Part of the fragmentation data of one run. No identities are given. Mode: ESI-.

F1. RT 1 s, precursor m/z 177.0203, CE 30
    (78.957 56)
    (100.007 129)
    (101.003 999)
    (113.001 30)
    (131.015 58)
    (133.031 95)
    (141.867 83)
    (146.026 275)
    (175.003 187)
    (177.020 79)

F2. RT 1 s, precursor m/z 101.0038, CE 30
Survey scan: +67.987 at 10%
    (53.796 71)
    (71.972 142)
    (77.565 82)
    (97.161 71)
    (101.003 999)

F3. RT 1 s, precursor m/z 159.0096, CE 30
    (72.992 13)
    (88.952 9)
    (97.064 15)
    (100.007 48)
    (101.004 156)
    (130.982 58)
    (159.010 999)

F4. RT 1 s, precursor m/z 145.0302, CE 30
    (55.598 78)
    (72.533 65)
    (84.196 79)
    (87.024 218)
    (101.005 198)
    (145.029 999)

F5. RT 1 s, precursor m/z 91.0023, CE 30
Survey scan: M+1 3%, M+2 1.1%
    (72.992 999)

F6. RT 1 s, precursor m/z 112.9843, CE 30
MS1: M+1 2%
    (68.994 999)
    (112.984 64)

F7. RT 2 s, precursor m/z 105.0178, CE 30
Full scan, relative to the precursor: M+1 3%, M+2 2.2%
    (59.012 182)
    (72.992 544)
    (75.007 139)
    (105.018 999)

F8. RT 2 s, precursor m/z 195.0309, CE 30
    (89.003 75)
    (130.991 46)
    (160.840 999)

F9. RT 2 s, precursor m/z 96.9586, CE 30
    (71.449 20)
    (78.957 386)
    (79.956 33)
    (96.958 999)

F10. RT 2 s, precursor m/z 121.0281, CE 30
    (58.993 60)
    (61.032 48)
    (109.928 42)
    (121.028 999)

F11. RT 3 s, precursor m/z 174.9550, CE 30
    (72.992 138)
    (75.007 44)
    (100.007 212)
    (101.004 431)
    (118.965 66)
    (130.942 110)
    (145.029 140)
    (146.026 293)
    (146.959 999)

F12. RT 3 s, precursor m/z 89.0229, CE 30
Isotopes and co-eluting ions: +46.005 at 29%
    (59.012 136)
    (60.992 79)
    (75.017 70)
    (89.023 999)

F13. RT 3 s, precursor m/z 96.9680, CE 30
    (71.685 45)
    (78.957 999)
    (79.956 124)

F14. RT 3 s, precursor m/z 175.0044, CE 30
    (72.992 101)
    (75.007 53)
    (100.007 206)
    (101.004 394)
    (118.965 86)
    (130.942 96)
    (145.029 149)
    (146.026 332)
    (146.959 999)

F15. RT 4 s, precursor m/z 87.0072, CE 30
    (51.834 250)
    (64.891 288)
    (72.596 308)
    (87.007 999)

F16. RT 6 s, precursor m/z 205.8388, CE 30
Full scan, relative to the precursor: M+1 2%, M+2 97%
    (101.004 82)
    (125.872 728)
    (131.014 125)
    (157.862 999)
    (159.008 138)
    (160.840 344)
    (161.849 454)
    (162.982 128)
    (176.036 64)
    (176.970 56)

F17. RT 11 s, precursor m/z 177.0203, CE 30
    (78.957 59)
    (100.008 137)
    (101.003 999)
    (131.015 48)
    (133.031 162)
    (141.867 70)
    (146.026 335)
    (175.004 183)
    (177.019 84)

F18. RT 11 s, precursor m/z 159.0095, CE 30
    (72.992 11)
    (76.027 8)
    (97.064 14)
    (100.008 51)
    (101.004 139)
    (115.019 19)
    (117.847 11)
    (130.983 44)
    (142.910 10)
    (159.010 999)

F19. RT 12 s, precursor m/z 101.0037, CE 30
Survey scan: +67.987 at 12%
    (67.227 71)
    (71.274 152)
    (77.182 62)
    (87.580 68)
    (101.004 999)

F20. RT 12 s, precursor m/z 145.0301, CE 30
    (55.901 113)
    (87.024 290)
    (101.004 230)
    (128.149 101)
    (145.030 999)

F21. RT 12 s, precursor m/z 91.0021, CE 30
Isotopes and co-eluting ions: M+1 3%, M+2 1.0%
    (54.102 579)
    (65.068 567)
    (71.879 999)
    (72.992 729)

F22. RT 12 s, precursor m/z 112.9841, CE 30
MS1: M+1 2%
    (68.994 999)
    (112.984 35)

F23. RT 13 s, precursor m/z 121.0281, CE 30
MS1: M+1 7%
    (50.122 40)
    (58.426 41)
    (72.083 82)
    (73.574 42)
    (78.863 43)
    (81.743 48)
    (84.083 45)
    (95.619 45)
    (106.260 47)
    (121.028 999)

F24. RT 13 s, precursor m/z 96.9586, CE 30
    (78.957 365)
    (79.956 40)
    (96.958 999)

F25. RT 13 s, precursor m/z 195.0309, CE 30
    (130.991 34)
    (160.840 999)

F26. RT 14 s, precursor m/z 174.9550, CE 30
    (72.992 241)
    (75.008 98)
    (100.008 219)
    (101.004 484)
    (117.035 31)
    (118.965 77)
    (130.943 95)
    (145.029 193)
    (146.026 388)
    (146.959 999)

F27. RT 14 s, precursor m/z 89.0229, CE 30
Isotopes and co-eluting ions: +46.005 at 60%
    (59.012 119)
    (60.992 172)
    (72.992 133)
    (89.023 999)

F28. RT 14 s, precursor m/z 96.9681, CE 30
    (78.957 999)
    (79.955 108)

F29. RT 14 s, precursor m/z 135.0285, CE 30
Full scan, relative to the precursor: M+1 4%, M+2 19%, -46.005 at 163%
    (75.007 594)
    (107.035 401)
    (112.898 396)
    (135.029 999)

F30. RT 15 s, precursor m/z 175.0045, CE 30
    (72.992 198)
    (75.007 97)
    (100.007 280)
    (101.004 480)
    (117.035 44)
    (118.965 86)
    (130.943 117)
    (145.029 199)
    (146.026 457)
    (146.959 999)

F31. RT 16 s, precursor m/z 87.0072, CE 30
    (58.071 186)
    (75.026 230)
    (82.072 172)
    (85.099 190)
    (87.007 999)

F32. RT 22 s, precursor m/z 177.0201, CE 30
    (78.957 76)
    (100.008 103)
    (101.004 999)
    (113.001 39)
    (131.014 51)
    (133.029 194)
    (141.867 71)
    (146.026 333)
    (175.004 192)
    (177.020 83)

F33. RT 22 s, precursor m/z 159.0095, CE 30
    (55.958 9)
    (59.012 11)
    (72.992 9)
    (97.064 16)
    (100.008 59)
    (101.004 190)
    (115.019 14)
    (116.002 13)
    (130.982 59)
    (159.010 999)

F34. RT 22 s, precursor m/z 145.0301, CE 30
    (87.024 189)
    (101.004 198)
    (145.030 999)

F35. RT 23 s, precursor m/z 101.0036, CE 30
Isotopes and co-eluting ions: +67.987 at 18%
    (57.033 74)
    (72.531 88)
    (75.639 78)
    (101.004 999)

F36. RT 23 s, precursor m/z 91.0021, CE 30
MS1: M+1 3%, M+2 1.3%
    (52.829 427)
    (71.355 984)
    (72.992 999)
    (77.561 411)

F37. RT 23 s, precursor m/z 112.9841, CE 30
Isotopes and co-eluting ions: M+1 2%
    (68.994 999)
    (112.985 51)

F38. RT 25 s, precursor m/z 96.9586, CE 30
    (78.957 342)
    (79.956 40)
    (96.958 999)

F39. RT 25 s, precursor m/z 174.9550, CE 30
    (70.948 42)
    (72.992 169)
    (75.007 55)
    (100.008 183)
    (101.004 361)
    (118.965 86)
    (130.943 65)
    (145.029 182)
    (146.026 295)
    (146.959 999)

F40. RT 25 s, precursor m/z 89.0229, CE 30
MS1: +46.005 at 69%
    (59.012 102)
    (60.992 130)
    (61.892 72)
    (72.992 141)
    (89.023 999)

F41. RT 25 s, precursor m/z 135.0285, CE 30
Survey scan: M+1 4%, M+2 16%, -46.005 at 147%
    (75.007 763)
    (87.007 742)
    (108.021 719)
    (135.028 999)

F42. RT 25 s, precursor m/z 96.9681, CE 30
    (71.447 45)
    (78.957 999)
    (79.956 116)

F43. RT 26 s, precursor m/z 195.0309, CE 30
    (130.991 39)
    (160.840 999)

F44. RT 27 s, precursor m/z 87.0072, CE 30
    (71.681 288)
    (71.828 230)
    (87.007 999)

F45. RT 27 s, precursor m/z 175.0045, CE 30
    (72.992 188)
    (75.007 84)
    (100.008 220)
    (101.004 416)
    (118.965 107)
    (130.943 92)
    (132.034 39)
    (145.028 184)
    (146.026 445)
    (146.959 999)

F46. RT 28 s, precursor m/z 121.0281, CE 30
    (51.893 38)
    (58.993 42)
    (60.003 47)
    (83.893 46)
    (121.028 999)

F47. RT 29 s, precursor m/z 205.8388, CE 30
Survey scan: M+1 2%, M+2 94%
    (72.992 142)
    (75.007 101)
    (101.004 142)
    (125.872 736)
    (131.014 191)
    (157.862 999)
    (160.842 332)
    (161.849 395)
    (176.036 155)
    (176.970 96)

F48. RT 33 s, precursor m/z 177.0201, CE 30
    (78.957 66)
    (92.994 33)
    (100.008 112)
    (101.004 999)
    (131.015 78)
    (133.029 194)
    (141.867 118)
    (146.026 397)
    (175.004 201)
    (177.020 84)

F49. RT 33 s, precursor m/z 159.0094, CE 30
    (97.064 10)
    (100.008 53)
    (101.004 194)
    (102.988 12)
    (114.987 11)
    (130.982 40)
    (159.010 999)

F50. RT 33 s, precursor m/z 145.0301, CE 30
    (60.012 79)
    (87.024 326)
    (101.004 202)
    (135.945 75)
    (145.030 999)

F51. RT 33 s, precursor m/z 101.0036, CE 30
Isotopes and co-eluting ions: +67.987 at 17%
    (50.534 70)
    (66.914 62)
    (90.500 69)
    (101.004 999)

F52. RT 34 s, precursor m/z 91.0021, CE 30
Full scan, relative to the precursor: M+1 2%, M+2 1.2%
    (56.685 565)
    (71.877 909)
    (72.992 999)
    (84.177 571)

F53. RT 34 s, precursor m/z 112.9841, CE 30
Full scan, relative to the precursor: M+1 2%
    (68.994 999)
    (71.356 31)
    (112.984 46)

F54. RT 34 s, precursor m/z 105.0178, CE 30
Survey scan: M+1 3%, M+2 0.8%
    (59.012 133)
    (72.992 559)
    (75.007 103)
    (89.032 19)
    (105.018 999)

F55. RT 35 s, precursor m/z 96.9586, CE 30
    (78.957 334)
    (79.956 38)
    (96.958 999)

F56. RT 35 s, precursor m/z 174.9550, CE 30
    (72.992 173)
    (75.007 81)
    (100.008 206)
    (101.004 369)
    (117.035 33)
    (118.965 91)
    (130.943 61)
    (145.028 152)
    (146.026 279)
    (146.959 999)

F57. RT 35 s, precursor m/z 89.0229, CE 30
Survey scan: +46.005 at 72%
    (59.012 92)
    (60.992 176)
    (66.035 63)
    (72.992 97)
    (77.048 60)
    (89.023 999)

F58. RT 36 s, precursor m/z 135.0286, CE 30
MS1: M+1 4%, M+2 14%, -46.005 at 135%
    (72.954 388)
    (75.007 999)
    (130.977 325)
    (135.029 652)

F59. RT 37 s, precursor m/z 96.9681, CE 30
    (78.957 999)
    (79.956 111)

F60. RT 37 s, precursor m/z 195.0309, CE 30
    (130.991 32)
    (160.840 999)

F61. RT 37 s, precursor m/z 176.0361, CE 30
    (72.992 86)
    (78.957 81)
    (100.008 241)
    (101.003 999)
    (131.015 73)
    (133.031 148)
    (145.028 51)
    (146.026 692)
    (146.961 125)
    (176.036 75)

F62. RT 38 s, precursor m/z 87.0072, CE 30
    (53.842 210)
    (71.682 438)
    (87.007 999)

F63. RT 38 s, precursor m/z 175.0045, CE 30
    (72.992 178)
    (75.007 83)
    (100.007 191)
    (101.004 391)
    (118.965 59)
    (130.943 94)
    (132.034 36)
    (145.028 141)
    (146.026 361)
    (146.959 999)

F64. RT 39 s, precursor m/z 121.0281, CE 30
    (50.947 47)
    (51.718 41)
    (58.533 42)
    (61.727 45)
    (65.216 57)
    (71.256 83)
    (76.343 47)
    (121.028 999)

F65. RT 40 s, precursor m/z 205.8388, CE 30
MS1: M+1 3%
    (75.007 181)
    (101.004 204)
    (125.872 745)
    (130.017 122)
    (131.014 260)
    (157.862 999)
    (160.841 303)
    (161.849 372)
    (176.036 126)
    (176.970 209)

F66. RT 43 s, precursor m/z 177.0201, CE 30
    (78.957 91)
    (100.007 118)
    (101.004 999)
    (131.015 52)
    (133.029 201)
    (141.867 72)
    (146.026 370)
    (158.925 35)
    (175.004 198)
    (177.019 106)

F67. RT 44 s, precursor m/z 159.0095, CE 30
    (97.064 10)
    (100.007 52)
    (101.004 179)
    (102.988 9)
    (115.019 15)
    (116.002 9)
    (130.983 52)
    (141.867 10)
    (145.824 8)
    (159.010 999)

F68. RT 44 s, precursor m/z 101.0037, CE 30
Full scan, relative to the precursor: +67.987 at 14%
    (57.252 77)
    (71.273 152)
    (72.244 65)
    (84.010 70)
    (101.003 999)

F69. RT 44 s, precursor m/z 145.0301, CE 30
    (50.209 62)
    (87.024 188)
    (101.004 139)
    (145.030 999)

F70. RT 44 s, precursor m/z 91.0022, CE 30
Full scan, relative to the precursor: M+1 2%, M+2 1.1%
    (51.087 564)
    (71.429 561)
    (71.878 999)
    (72.992 923)
    (80.955 569)

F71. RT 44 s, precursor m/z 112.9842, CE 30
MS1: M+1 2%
    (68.994 999)
    (71.355 32)
    (112.985 51)

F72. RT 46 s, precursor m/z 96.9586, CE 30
    (78.957 317)
    (79.956 29)
    (96.958 999)

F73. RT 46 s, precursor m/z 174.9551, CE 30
    (72.992 202)
    (75.007 86)
    (100.008 192)
    (101.004 425)
    (117.035 41)
    (118.965 76)
    (130.942 99)
    (145.028 158)
    (146.026 290)
    (146.959 999)

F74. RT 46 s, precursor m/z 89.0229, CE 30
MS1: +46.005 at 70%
    (59.012 109)
    (60.992 128)
    (72.992 71)
    (89.023 999)

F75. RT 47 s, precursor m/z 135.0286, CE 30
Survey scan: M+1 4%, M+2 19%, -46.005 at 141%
    (70.948 999)
    (75.007 563)
    (85.081 336)
    (87.007 494)
    (113.030 314)
    (135.029 803)

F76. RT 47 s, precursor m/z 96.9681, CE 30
    (71.391 49)
    (78.957 999)
    (79.956 122)

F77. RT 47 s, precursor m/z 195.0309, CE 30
    (130.991 40)
    (160.840 999)

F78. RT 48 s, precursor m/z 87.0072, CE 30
    (55.624 262)
    (59.498 263)
    (68.476 280)
    (72.954 387)
    (77.674 340)
    (87.007 999)

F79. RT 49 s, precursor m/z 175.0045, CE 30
    (72.992 135)
    (75.007 76)
    (100.008 169)
    (101.004 319)
    (117.035 39)
    (118.965 94)
    (130.943 179)
    (145.029 123)
    (146.026 335)
    (146.959 999)

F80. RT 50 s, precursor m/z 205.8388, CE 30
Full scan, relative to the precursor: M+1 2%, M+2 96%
    (72.992 75)
    (75.007 100)
    (101.004 153)
    (125.872 825)
    (131.014 113)
    (157.862 999)
    (160.840 348)
    (161.849 458)
    (162.982 86)
    (176.970 124)

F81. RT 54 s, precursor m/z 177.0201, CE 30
    (78.957 75)
    (92.995 39)
    (100.008 122)
    (101.004 999)
    (131.015 62)
    (133.029 160)
    (141.867 104)
    (146.026 352)
    (175.004 162)
    (177.019 101)

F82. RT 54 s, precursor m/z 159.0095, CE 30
    (72.062 10)
    (87.924 11)
    (93.892 9)
    (97.064 10)
    (100.008 59)
    (101.004 179)
    (102.988 10)
    (115.019 14)
    (130.982 46)
    (159.010 999)

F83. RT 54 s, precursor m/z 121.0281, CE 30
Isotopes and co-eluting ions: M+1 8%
    (64.958 51)
    (74.917 52)
    (82.984 58)
    (121.028 999)

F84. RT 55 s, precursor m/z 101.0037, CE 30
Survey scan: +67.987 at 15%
    (72.528 71)
    (93.119 74)
    (101.004 999)

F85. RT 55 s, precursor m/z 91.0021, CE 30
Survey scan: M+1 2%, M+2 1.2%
    (51.943 592)
    (63.898 587)
    (72.992 999)

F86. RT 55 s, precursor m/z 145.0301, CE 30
    (67.896 71)
    (87.024 208)
    (101.004 269)
    (106.998 64)
    (145.030 999)

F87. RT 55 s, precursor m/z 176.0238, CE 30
    (72.992 52)
    (100.007 250)
    (101.004 999)
    (130.942 94)
    (132.034 59)
    (133.029 83)
    (145.028 98)
    (146.026 723)
    (146.959 350)
    (174.009 65)

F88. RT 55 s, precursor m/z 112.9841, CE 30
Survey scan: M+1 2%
    (68.994 999)
    (112.985 52)

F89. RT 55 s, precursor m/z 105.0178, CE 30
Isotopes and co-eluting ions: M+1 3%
    (59.013 171)
    (72.992 530)
    (75.007 136)
    (105.018 999)

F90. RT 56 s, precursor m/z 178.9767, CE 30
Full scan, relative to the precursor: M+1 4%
    (58.993 93)
    (90.997 175)
    (134.986 999)
    (141.867 33)
    (143.864 59)
    (150.952 39)
    (178.977 262)

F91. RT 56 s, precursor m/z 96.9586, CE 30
    (71.381 18)
    (78.957 368)
    (79.956 45)
    (96.958 999)

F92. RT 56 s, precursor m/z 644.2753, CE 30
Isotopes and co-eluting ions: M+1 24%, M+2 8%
    (219.110 300)
    (244.105 71)
    (261.131 999)
    (262.135 38)
    (318.120 46)

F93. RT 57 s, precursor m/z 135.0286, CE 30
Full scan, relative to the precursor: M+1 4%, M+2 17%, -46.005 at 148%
    (55.965 434)
    (75.007 999)
    (87.007 477)
    (107.123 493)
    (135.028 974)

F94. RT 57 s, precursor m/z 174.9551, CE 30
    (100.008 38)
    (101.003 75)
    (118.965 94)
    (130.943 47)
    (145.028 30)
    (146.026 47)
    (146.961 999)

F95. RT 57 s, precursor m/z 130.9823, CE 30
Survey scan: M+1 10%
    (72.605 999)
    (83.356 716)
    (102.987 908)
    (104.411 622)
    (123.998 614)

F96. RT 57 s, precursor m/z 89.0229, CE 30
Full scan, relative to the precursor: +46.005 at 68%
    (59.012 107)
    (60.992 140)
    (63.968 73)
    (72.956 90)
    (89.023 999)

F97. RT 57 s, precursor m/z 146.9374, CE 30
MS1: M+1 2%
    (58.914 383)
    (101.005 522)
    (102.947 999)
    (130.145 394)

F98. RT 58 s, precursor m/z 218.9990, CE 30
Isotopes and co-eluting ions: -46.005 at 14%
    (114.987 93)
    (142.983 405)
    (143.984 43)
    (146.959 31)
    (170.978 103)
    (172.992 999)
    (173.994 97)

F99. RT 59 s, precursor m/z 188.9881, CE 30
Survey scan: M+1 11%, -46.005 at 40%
    (100.953 44)
    (114.987 224)
    (142.983 999)
    (143.984 91)

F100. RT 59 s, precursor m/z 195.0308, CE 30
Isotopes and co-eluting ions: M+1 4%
    (61.009 270)
    (75.007 220)
    (89.003 461)
    (92.928 294)
    (116.999 200)
    (130.991 477)
    (160.840 999)
    (166.943 179)
    (190.999 213)
    (193.015 217)

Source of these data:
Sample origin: Homo sapiens
Instrument: Agilent 6545 QTOF
Study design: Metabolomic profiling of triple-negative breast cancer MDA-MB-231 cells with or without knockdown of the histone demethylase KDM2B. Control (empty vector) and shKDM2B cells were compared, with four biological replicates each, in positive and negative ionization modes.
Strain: MDA-MB-231
Genotype: KDM2B knockdown (shKDM2B)
Extract: 80% methanol
Material: breast cancer cells
Sample: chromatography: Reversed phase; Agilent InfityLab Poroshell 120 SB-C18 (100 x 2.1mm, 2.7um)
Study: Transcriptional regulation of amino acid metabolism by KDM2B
